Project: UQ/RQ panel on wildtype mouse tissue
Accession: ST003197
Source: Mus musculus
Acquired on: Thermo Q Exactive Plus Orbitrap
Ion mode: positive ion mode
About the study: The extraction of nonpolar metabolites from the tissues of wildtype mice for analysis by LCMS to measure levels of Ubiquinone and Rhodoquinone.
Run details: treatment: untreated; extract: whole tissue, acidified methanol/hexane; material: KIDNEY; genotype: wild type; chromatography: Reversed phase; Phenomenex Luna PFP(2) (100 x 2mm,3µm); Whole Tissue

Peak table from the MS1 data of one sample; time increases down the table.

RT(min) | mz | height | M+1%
3.91 | 727.552 | 7.7e4 | -
3.91 | 675.550 | 6.9e4 | -
3.92 | 816.703 | 1.7e5 | -
3.92 | 800.606 | 1.3e5 | -
3.92 | 712.483 | 1.1e5 | -
3.92 | 846.607 | 7.2e4 | -
3.93 | 747.572 | 1.5e5 | -
3.93 | 848.608 | 8.3e4 | -
3.93 | 692.529 | 7.8e4 | -
3.93 | 902.573 | 7.5e4 | 70
3.93 | 850.566 | 7.5e4 | -
3.94 | 796.578 | 2.9e5 | -
3.94 | 621.488 | 1.9e5 | -
3.94 | 824.617 | 1.6e5 | -
3.94 | 769.331 | 7.8e4 | -
3.94 | 731.565 | 5.9e4 | -
3.95 | 864.595 | 2.2e5 | 70
3.95 | 862.637 | 2.1e5 | -
3.95 | 818.590 | 1.4e5 | -
3.95 | 611.543 | 1.2e5 | -
3.95 | 858.521 | 6.9e4 | -
3.95 | 713.493 | 5.9e4 | -
3.95 | 641.548 | 5.8e4 | -
3.96 | 785.585 | 2.3e5 | -
3.96 | 885.549 | 2.0e5 | -
3.96 | 815.565 | 1.8e5 | -
3.96 | 801.701 | 1.4e5 | -
3.96 | 676.529 | 7.0e4 | -
3.96 | 672.520 | 6.3e4 | -
3.97 | 732.551 | 1.4e5 | 43
3.97 | 701.422 | 1.2e5 | -
3.97 | 622.487 | 1.0e5 | -
3.97 | 901.567 | 7.1e4 | -
3.97 | 913.568 | 6.0e4 | -
3.98 | 688.495 | 2.1e5 | -
3.98 | 863.648 | 9.6e4 | -
3.99 | 822.607 | 1.6e5 | -
3.99 | 817.585 | 1.3e5 | -
3.99 | 656.622 | 1.1e5 | 50
3.99 | 682.643 | 9.2e4 | -
3.99 | 826.619 | 5.8e4 | -
4.00 | 800.626 | 1.5e5 | -
4.00 | 900.557 | 9.5e4 | -
4.00 | 806.882 | 9.0e4 | -
4.00 | 839.627 | 8.9e4 | -
4.00 | 866.592 | 7.4e4 | -
4.01 | 872.713 | 1.9e5 | 51
4.01 | 722.495 | 1.4e5 | -
4.01 | 692.523 | 8.6e4 | -
4.01 | 803.572 | 6.1e4 | -
4.01 | 816.565 | 2.7e5 | -
4.01 | 785.602 | 2.4e5 | -
4.01 | 775.543 | 1.7e5 | -
4.01 | 732.561 | 1.2e5 | -
4.01 | 797.590 | 1.2e5 | -
4.01 | 819.576 | 6.3e4 | -
4.02 | 720.483 | 2.3e5 | 57
4.02 | 717.544 | 6.7e4 | -
4.03 | 838.632 | 1.4e5 | -
4.03 | 712.491 | 7.2e4 | 59
4.03 | 660.496 | 5.8e4 | -
4.04 | 731.565 | 7.8e4 | -
4.04 | 733.575 | 6.4e4 | -
4.04 | 693.525 | 5.9e4 | -
4.05 | 722.505 | 2.4e5 | 47
4.05 | 747.510 | 2.4e5 | -
4.05 | 644.499 | 1.2e5 | -
4.06 | 854.209 | 2.2e5 | -
4.06 | 855.210 | 1.9e5 | 75
4.06 | 716.531 | 1.8e5 | -
4.06 | 620.435 | 1.5e5 | -
4.06 | 708.495 | 1.3e5 | 52
4.06 | 648.489 | 9.1e4 | -
4.07 | 647.504 | 2.2e5 | 44
4.07 | 634.449 | 1.6e5 | 46
4.07 | 612.171 | 1.1e5 | -
4.07 | 649.125 | 1.1e5 | -
4.07 | 697.495 | 7.7e4 | -
4.08 | 645.377 | 1.2e5 | -
4.09 | 678.474 | 1.3e5 | 50
4.10 | 696.499 | 1.4e5 | -
4.11 | 778.211 | 2.5e5 | 77
4.11 | 968.702 | 2.3e5 | 55
4.11 | 960.705 | 1.7e5 | 62
4.11 | 658.506 | 8.4e4 | -
4.11 | 644.600 | 7.0e4 | -
4.12 | 658.512 | 7.2e4 | -
4.12 | 982.695 | 6.4e4 | -
4.13 | 980.729 | 1.7e5 | 58
4.13 | 614.485 | 7.6e4 | -
4.13 | 897.759 | 6.8e4 | -
4.14 | 672.522 | 1.6e5 | -
4.15 | 698.530 | 6.4e4 | -
4.15 | 656.516 | 6.0e4 | -
4.16 | 952.716 | 1.4e5 | 57
4.16 | 628.497 | 1.2e5 | -
4.16 | 871.553 | 8.4e4 | -
4.17 | 966.689 | 2.6e5 | 65
4.17 | 642.520 | 1.1e5 | -
4.17 | 644.510 | 1.1e5 | -
4.17 | 686.550 | 9.6e4 | -
4.17 | 612.519 | 8.1e4 | -
4.18 | 928.233 | 2.7e5 | 88
4.18 | 810.499 | 1.2e5 | -
4.20 | 796.620 | 8.9e4 | -
4.20 | 774.646 | 8.0e4 | -
4.20 | 933.197 | 7.7e4 | 69
4.20 | 747.522 | 6.6e4 | -
4.20 | 721.479 | 6.3e4 | -
4.22 | 673.523 | 1.0e5 | -
4.22 | 826.658 | 9.2e4 | -
4.22 | 906.568 | 6.7e4 | 67
4.23 | 856.520 | 2.3e5 | 56
4.23 | 710.169 | 1.9e5 | -
4.23 | 934.587 | 1.8e5 | 66
4.23 | 878.502 | 1.7e5 | 51
4.23 | 723.147 | 1.6e5 | 61
4.23 | 879.519 | 1.1e5 | 23
4.23 | 603.452 | 1.0e5 | -
4.23 | 617.468 | 9.7e4 | -
4.23 | 662.008 | 9.4e4 | -
4.23 | 651.146 | 8.4e4 | -
4.23 | 688.528 | 7.4e4 | -
4.23 | 757.580 | 6.7e4 | -
4.23 | 845.610 | 6.5e4 | -
4.23 | 852.600 | 5.8e4 | -
4.24 | 632.395 | 2.8e5 | -
4.24 | 939.571 | 2.3e5 | 65
4.24 | 637.350 | 2.0e5 | 40
4.24 | 951.637 | 8.4e4 | -
4.24 | 829.574 | 7.8e4 | -
4.24 | 645.509 | 7.4e4 | -
4.25 | 794.606 | 2.0e5 | -
4.25 | 795.623 | 1.1e5 | -
4.25 | 720.559 | 1.0e5 | -
4.25 | 674.510 | 9.9e4 | -
4.25 | 675.518 | 9.5e4 | -
4.25 | 631.492 | 8.9e4 | -
4.26 | 725.517 | 1.6e5 | -
4.26 | 647.445 | 1.4e5 | -
4.26 | 642.510 | 1.1e5 | -
4.26 | 632.489 | 1.1e5 | -
4.26 | 665.458 | 8.8e4 | -
4.26 | 674.524 | 6.1e4 | -
4.27 | 901.621 | 1.3e5 | 53
4.27 | 980.709 | 1.2e5 | -
4.28 | 962.632 | 1.6e5 | 72
4.28 | 980.281 | 1.3e5 | 99
4.28 | 751.539 | 1.2e5 | -
4.28 | 680.477 | 1.1e5 | 52
4.28 | 799.564 | 7.9e4 | -
4.28 | 616.463 | 7.9e4 | -
4.28 | 785.580 | 7.6e4 | -
4.28 | 822.625 | 6.4e4 | -
4.28 | 847.628 | 6.3e4 | -
4.29 | 656.621 | 2.1e5 | 39
4.29 | 866.676 | 1.8e5 | 61
4.29 | 656.511 | 1.5e5 | -
4.29 | 687.475 | 1.4e5 | -
4.29 | 845.685 | 1.2e5 | -
4.29 | 773.599 | 9.9e4 | -
4.29 | 715.540 | 9.5e4 | -
4.29 | 717.564 | 8.8e4 | -
4.29 | 757.589 | 8.4e4 | -
4.29 | 658.513 | 8.2e4 | -
4.29 | 733.549 | 7.1e4 | -
4.29 | 827.586 | 6.9e4 | -
4.30 | 851.595 | 8.8e4 | -
4.30 | 803.575 | 8.3e4 | -
4.30 | 775.557 | 6.5e4 | -
4.30 | 733.542 | 6.4e4 | -
4.30 | 722.028 | 6.2e4 | -
4.30 | 632.988 | 6.0e4 | -
4.31 | 989.734 | 1.4e5 | -
4.31 | 815.580 | 1.2e5 | 51
4.31 | 601.478 | 1.1e5 | 43
4.31 | 947.731 | 7.1e4 | 42
4.31 | 693.498 | 6.5e4 | -
4.31 | 899.593 | 6.5e4 | 74
4.31 | 985.713 | 6.4e4 | -
4.31 | 730.575 | 6.4e4 | -
4.31 | 838.642 | 5.9e4 | -
4.32 | 980.697 | 1.1e5 | -
4.32 | 711.543 | 1.1e5 | 51
4.32 | 969.714 | 9.9e4 | -
4.32 | 829.591 | 8.6e4 | -
4.32 | 756.620 | 7.7e4 | -
4.32 | 633.512 | 7.5e4 | -
4.32 | 751.048 | 6.2e4 | 55
4.32 | 688.522 | 6.1e4 | -
4.33 | 926.253 | 2.0e5 | -
4.33 | 927.253 | 2.0e5 | 85
4.33 | 690.527 | 1.9e5 | 56
4.33 | 673.537 | 9.9e4 | -
4.33 | 703.571 | 8.0e4 | -
4.33 | 747.536 | 7.3e4 | -
4.33 | 755.577 | 6.5e4 | -
4.33 | 927.638 | 6.1e4 | -
4.33 | 660.516 | 6.1e4 | -
4.33 | 931.217 | 5.8e4 | 92
4.33 | 846.628 | 5.7e4 | -
4.34 | 719.550 | 1.9e5 | 80
4.34 | 979.678 | 1.3e5 | -
4.34 | 897.758 | 7.9e4 | -
4.34 | 686.426 | 7.7e4 | -
4.34 | 869.646 | 5.9e4 | -
4.35 | 830.653 | 2.5e5 | 61
4.35 | 696.475 | 2.4e5 | -
4.35 | 741.197 | 2.0e5 | 70
4.35 | 797.164 | 1.6e5 | 70
4.35 | 934.618 | 1.2e5 | 73
4.35 | 749.071 | 1.2e5 | -
4.35 | 724.503 | 9.5e4 | -
4.35 | 731.555 | 8.9e4 | -
4.35 | 804.267 | 8.6e4 | 72
4.35 | 641.503 | 5.8e4 | -
4.36 | 801.583 | 1.7e5 | -
4.36 | 696.471 | 1.6e5 | -
4.36 | 804.639 | 1.5e5 | -
4.36 | 808.662 | 1.3e5 | 62
4.36 | 850.679 | 1.3e5 | -
4.36 | 955.717 | 1.3e5 | -
4.36 | 807.113 | 1.0e5 | 30
4.36 | 828.692 | 9.0e4 | -
4.36 | 836.642 | 7.9e4 | -
4.37 | 825.655 | 9.1e4 | -
4.37 | 803.681 | 7.3e4 | -
4.38 | 832.693 | 2.2e5 | -
4.38 | 754.547 | 2.1e5 | -
4.38 | 885.652 | 6.8e4 | -
4.38 | 814.622 | 6.0e4 | -
4.39 | 854.676 | 2.1e5 | 68
4.39 | 779.553 | 1.2e5 | -
4.39 | 835.634 | 1.2e5 | 70
4.39 | 971.712 | 1.1e5 | -
4.39 | 799.575 | 1.1e5 | -
4.39 | 717.554 | 1.0e5 | -
4.39 | 817.604 | 9.4e4 | -
4.39 | 864.653 | 9.4e4 | 63
4.39 | 757.601 | 9.3e4 | -
4.39 | 997.717 | 9.1e4 | -
4.39 | 699.553 | 9.0e4 | -
4.39 | 774.576 | 8.2e4 | -
4.39 | 638.578 | 6.2e4 | 33
4.39 | 894.708 | 6.2e4 | -
4.40 | 843.609 | 8.4e4 | -
4.40 | 635.450 | 7.5e4 | -
4.40 | 731.581 | 7.2e4 | -
4.41 | 715.578 | 8.6e4 | -
4.41 | 816.607 | 8.5e4 | -
4.41 | 953.677 | 7.2e4 | -
4.41 | 656.529 | 6.2e4 | -
4.41 | 847.620 | 6.0e4 | -
4.42 | 657.516 | 2.1e5 | -
4.42 | 827.597 | 2.0e5 | -
4.42 | 631.489 | 1.9e5 | -
4.42 | 643.531 | 1.3e5 | -
4.42 | 759.589 | 1.2e5 | -
4.42 | 701.564 | 1.1e5 | -
4.42 | 802.591 | 1.0e5 | -
4.42 | 782.650 | 8.6e4 | 71
4.42 | 709.516 | 8.4e4 | -
4.42 | 857.637 | 7.8e4 | -
4.42 | 641.446 | 6.6e4 | -
4.42 | 618.478 | 6.3e4 | -
4.42 | 896.727 | 6.1e4 | -
4.42 | 839.609 | 6.0e4 | -
4.44 | 820.654 | 9.2e4 | 50
4.45 | 668.516 | 2.7e5 | 58
4.45 | 785.585 | 1.8e5 | -
4.47 | 722.494 | 1.1e5 | -
4.47 | 873.183 | 1.1e5 | -
4.47 | 872.184 | 1.1e5 | -
4.47 | 878.287 | 7.5e4 | -
4.48 | 773.599 | 2.7e5 | -
4.48 | 815.218 | 2.0e5 | 75
4.48 | 955.698 | 1.5e5 | -
4.48 | 981.701 | 1.4e5 | -
4.48 | 675.516 | 1.2e5 | 62
4.48 | 985.724 | 1.1e5 | -
4.48 | 610.328 | 7.0e4 | -
4.49 | 716.519 | 2.1e5 | -
4.49 | 735.503 | 2.0e5 | -
4.49 | 710.566 | 1.6e5 | -
4.49 | 887.656 | 1.3e5 | -
4.49 | 913.694 | 1.1e5 | -
4.49 | 908.600 | 1.1e5 | -
4.49 | 879.587 | 9.1e4 | -
4.49 | 812.511 | 8.7e4 | -
4.49 | 874.627 | 7.5e4 | -
4.49 | 950.732 | 5.8e4 | -
4.50 | 672.530 | 2.7e5 | -
4.50 | 717.422 | 1.5e5 | -
4.50 | 861.621 | 1.4e5 | -
4.50 | 923.747 | 1.3e5 | -
4.50 | 964.694 | 1.1e5 | -
4.50 | 977.720 | 8.4e4 | -
4.50 | 619.960 | 7.3e4 | -
4.50 | 796.542 | 6.2e4 | -
4.51 | 627.540 | 2.9e5 | 58
4.51 | 988.726 | 2.8e5 | 61
4.51 | 782.664 | 2.4e5 | -
4.51 | 865.573 | 2.1e5 | -
4.51 | 727.565 | 1.9e5 | -
4.51 | 844.651 | 1.8e5 | -
4.51 | 798.669 | 1.8e5 | -
4.51 | 933.852 | 1.7e5 | -
4.51 | 731.553 | 1.6e5 | 66
4.51 | 683.542 | 1.5e5 | -
4.51 | 626.518 | 1.3e5 | -
4.51 | 613.275 | 7.3e4 | -
4.52 | 954.725 | 2.9e5 | -
4.52 | 820.512 | 2.5e5 | -
4.52 | 741.536 | 2.1e5 | -
4.52 | 714.495 | 1.8e5 | -
4.52 | 946.718 | 1.6e5 | -
4.52 | 855.605 | 1.5e5 | -
4.52 | 952.727 | 1.5e5 | -
4.52 | 928.710 | 1.3e5 | -
4.52 | 926.735 | 1.3e5 | -
4.52 | 683.221 | 1.3e5 | -
4.52 | 670.632 | 1.3e5 | -
4.52 | 824.081 | 1.1e5 | -
4.52 | 696.483 | 1.1e5 | -
4.52 | 622.609 | 8.3e4 | -
4.52 | 894.731 | 8.2e4 | -
4.53 | 742.552 | 2.6e5 | -
4.53 | 648.628 | 2.6e5 | 43
4.53 | 767.534 | 2.5e5 | -
4.53 | 755.581 | 2.5e5 | -
4.53 | 971.729 | 2.2e5 | -
4.53 | 751.543 | 2.1e5 | -
4.53 | 915.697 | 2.0e5 | -
4.53 | 632.633 | 1.9e5 | 28
4.53 | 903.588 | 1.8e5 | -
4.53 | 803.679 | 1.8e5 | -
4.53 | 736.533 | 1.6e5 | -
4.53 | 711.567 | 1.5e5 | -
4.53 | 639.717 | 1.4e5 | -
4.53 | 905.587 | 1.4e5 | 63
4.53 | 859.658 | 1.3e5 | -
4.53 | 737.520 | 1.2e5 | -
4.53 | 604.606 | 1.2e5 | -
4.53 | 742.052 | 9.9e4 | -
4.53 | 743.058 | 9.7e4 | -
4.53 | 656.617 | 8.7e4 | -
4.53 | 730.050 | 7.6e4 | -
4.54 | 668.651 | 2.9e5 | 39
4.54 | 747.511 | 2.5e5 | 60
4.54 | 957.716 | 2.4e5 | 76
4.54 | 740.520 | 2.4e5 | -
4.54 | 983.713 | 2.1e5 | 93
4.54 | 629.369 | 2.1e5 | -
4.54 | 827.601 | 2.0e5 | -
4.54 | 726.544 | 1.8e5 | -
4.54 | 650.640 | 1.7e5 | 36
4.54 | 885.653 | 1.5e5 | 70
4.54 | 858.662 | 1.4e5 | -
4.54 | 916.679 | 1.3e5 | -
4.54 | 945.729 | 1.3e5 | -
4.54 | 931.680 | 1.2e5 | 70
4.54 | 856.625 | 1.2e5 | -
4.54 | 992.728 | 1.1e5 | -
4.54 | 935.632 | 1.1e5 | -
4.54 | 671.475 | 1.0e5 | -
4.54 | 861.448 | 1.0e5 | 81
4.54 | 930.704 | 1.0e5 | -
4.54 | 875.639 | 9.3e4 | -
4.54 | 625.397 | 7.4e4 | -
4.55 | 841.650 | 2.8e5 | 39
4.55 | 903.733 | 2.4e5 | -
4.55 | 936.764 | 2.2e5 | -
4.55 | 902.813 | 2.1e5 | -
4.55 | 715.592 | 1.8e5 | -
4.55 | 921.727 | 1.8e5 | -
4.55 | 982.709 | 1.7e5 | -
4.55 | 828.567 | 1.7e5 | -
4.55 | 944.711 | 1.5e5 | -
4.55 | 609.422 | 1.5e5 | -
4.55 | 932.865 | 1.4e5 | -
4.55 | 946.733 | 1.4e5 | -
4.55 | 906.841 | 1.3e5 | -
4.55 | 904.824 | 1.1e5 | -
4.55 | 894.754 | 8.7e4 | -
4.56 | 900.821 | 2.7e5 | -
4.56 | 645.543 | 2.6e5 | -
4.56 | 877.720 | 2.6e5 | 62
4.56 | 797.603 | 2.5e5 | -
4.56 | 762.505 | 2.4e5 | -
4.56 | 695.449 | 2.3e5 | -
4.56 | 697.483 | 2.1e5 | -
4.56 | 896.758 | 2.0e5 | -
4.56 | 872.755 | 2.0e5 | -
4.56 | 747.527 | 1.8e5 | -
4.56 | 875.786 | 1.8e5 | -
4.56 | 696.465 | 1.8e5 | -
4.56 | 932.890 | 1.5e5 | -
4.56 | 704.533 | 1.4e5 | -
4.56 | 827.701 | 1.4e5 | -
4.56 | 798.554 | 1.1e5 | -
